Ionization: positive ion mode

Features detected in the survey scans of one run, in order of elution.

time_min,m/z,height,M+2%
8.02,115.970,1.2e1,-
8.03,142.967,1.4e1,-
8.03,112.962,1.3e1,-
8.03,111.527,9.1e0,-
8.04,139.986,1.5e1,-
8.04,583.312,1.2e1,-
8.05,532.318,1.6e1,-
8.06,184.987,1.6e1,-
8.07,130.972,3.9e1,-
8.08,111.523,1.2e1,-
8.09,149.029,1.9e1,-
8.11,201.010,2.6e1,-
8.13,100.512,1.9e1,-
8.13,143.963,1.4e1,-
8.14,549.305,1.9e1,-
8.15,186.964,2.8e1,-
8.15,184.991,1.2e1,-
8.15,223.999,8.1e0,-
8.17,128.958,4.7e1,-
8.17,149.025,1.3e1,-
8.17,158.001,1.1e1,-
8.18,569.192,8.1e0,-
8.19,159.971,1.1e1,-
8.20,182.989,3.0e1,-
8.21,158.010,1.3e1,-
8.22,102.095,2.3e1,-
8.22,185.992,1.9e1,-
8.22,142.965,1.2e1,-
8.25,110.022,2.9e1,-
8.25,258.894,1.1e1,-
8.26,115.971,1.4e1,-
8.28,130.972,3.6e1,-
8.30,139.985,1.4e1,-
8.30,155.007,3.0e1,-
8.30,143.968,1.8e1,-
8.34,201.018,3.3e1,-
8.35,112.019,4.8e1,-
8.36,111.526,1.2e1,-
8.38,102.097,2.2e1,-
8.39,139.993,1.5e1,-
8.39,112.522,8.1e0,-
8.40,185.991,1.4e1,-
8.40,159.971,1.2e1,-
8.41,241.893,1.6e1,-
8.41,497.328,1.4e1,-
8.41,145.933,1.2e1,-
8.43,102.036,9.3e0,-
8.44,113.020,1.2e1,-
8.46,155.004,3.4e1,-
8.48,171.996,1.3e1,-
8.49,114.970,8.1e0,-
8.50,102.096,1.8e1,-
8.50,169.977,9.1e0,-
8.53,201.013,2.7e1,-
8.53,100.511,1.9e1,-
8.53,113.016,8.1e0,-
8.54,182.986,2.7e1,-
8.54,169.981,1.7e1,-
8.54,520.276,1.0e1,-
8.55,335.267,1.0e1,-
8.56,142.972,1.1e1,-
8.57,130.971,4.1e1,-
8.57,186.961,2.9e1,-
8.57,111.524,1.1e1,-
8.60,102.097,1.6e1,-
8.63,159.972,1.3e1,-
8.63,536.343,1.1e1,-
8.63,201.013,2.3e1,-
8.65,100.511,1.8e1,-
8.65,102.094,1.8e1,-
8.65,113.024,1.0e1,-
8.66,112.021,3.8e1,-
8.66,184.992,1.6e1,-
8.67,201.018,2.4e1,-
8.67,185.988,1.2e1,-
8.67,171.998,1.1e1,-
8.67,144.990,8.6e0,-
8.68,100.513,2.4e1,-
8.69,128.957,4.8e1,-
8.70,111.526,1.1e1,-
8.71,112.520,9.1e0,-
8.72,154.998,3.0e1,-
8.72,182.989,2.5e1,-
8.72,169.973,9.1e0,-
8.72,139.966,8.1e0,-
8.73,159.980,1.1e1,-
8.76,476.286,1.4e1,-
8.77,126.965,9.1e0,-
8.79,111.523,1.5e1,-
8.81,201.015,2.9e1,-
8.84,518.321,1.2e1,-
8.85,155.003,2.9e1,-
8.85,102.033,8.2e0,-
8.86,184.995,1.1e1,-
8.88,158.009,1.3e1,-
8.88,117.966,8.1e0,-
8.89,111.524,1.3e1,-
8.91,241.902,1.3e1,-
8.92,113.019,1.0e1,-
8.93,417.256,8.1e0,-
